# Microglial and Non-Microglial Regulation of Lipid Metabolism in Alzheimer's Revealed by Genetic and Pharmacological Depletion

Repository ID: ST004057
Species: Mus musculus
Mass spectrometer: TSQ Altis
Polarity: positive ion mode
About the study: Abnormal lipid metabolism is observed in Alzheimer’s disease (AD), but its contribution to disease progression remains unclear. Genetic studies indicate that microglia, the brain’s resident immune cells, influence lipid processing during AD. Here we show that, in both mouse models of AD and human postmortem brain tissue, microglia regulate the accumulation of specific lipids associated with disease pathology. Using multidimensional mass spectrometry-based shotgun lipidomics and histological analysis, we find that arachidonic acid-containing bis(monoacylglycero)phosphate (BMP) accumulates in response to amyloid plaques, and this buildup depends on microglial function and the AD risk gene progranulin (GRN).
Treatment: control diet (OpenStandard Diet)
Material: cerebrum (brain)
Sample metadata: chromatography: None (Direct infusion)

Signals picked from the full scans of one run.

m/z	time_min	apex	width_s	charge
588.4	0.32	2.8e4	5	-
506.6	0.32	1.7e4	7	-
451.4	0.32	1.6e4	5	-
264.3	0.32	1.5e4	5	-
279.1	0.33	5.4e5	5	1
277.1	0.33	5.3e5	4	1
325.1	0.33	5.1e5	4	1
478.3	0.33	4.3e5	5	1
219.1	0.33	4.2e5	4	1
479.2	0.33	3.8e5	6	-
356.6	0.33	3.8e5	4	-
481.2	0.33	2.9e5	4	1
480.3	0.33	2.3e5	4	-
191.0	0.33	2.0e5	5	-
267.0	0.33	1.9e5	4	-
546.4	0.33	1.6e5	3	-
389.1	0.33	1.4e5	4	1
496.2	0.33	1.1e5	5	1
360.1	0.33	1.1e5	4	-
359.1	0.33	1.0e5	5	-
286.1	0.33	9.9e4	6	-
218.0	0.33	8.5e4	4	-
457.2	0.33	7.9e4	4	-
455.3	0.33	6.0e4	4	1
427.6	0.33	5.8e4	6	-
392.3	0.33	4.6e4	8	-
387.9	0.33	3.5e4	5	-
242.5	0.33	2.3e4	6	-
483.7	0.33	2.2e4	11	-
459.7	0.33	1.9e4	5	-
260.1	0.33	1.5e4	7	-
223.0	0.35	5.0e5	4	1
494.2	0.35	3.2e5	5	1
425.2	0.35	2.9e5	4	1
335.1	0.35	1.8e5	4	-
385.1	0.35	1.4e5	4	-
313.1	0.35	1.4e5	4	1
429.2	0.35	1.2e5	4	-
464.2	0.35	1.2e5	7	-
463.6	0.35	7.2e4	4	-
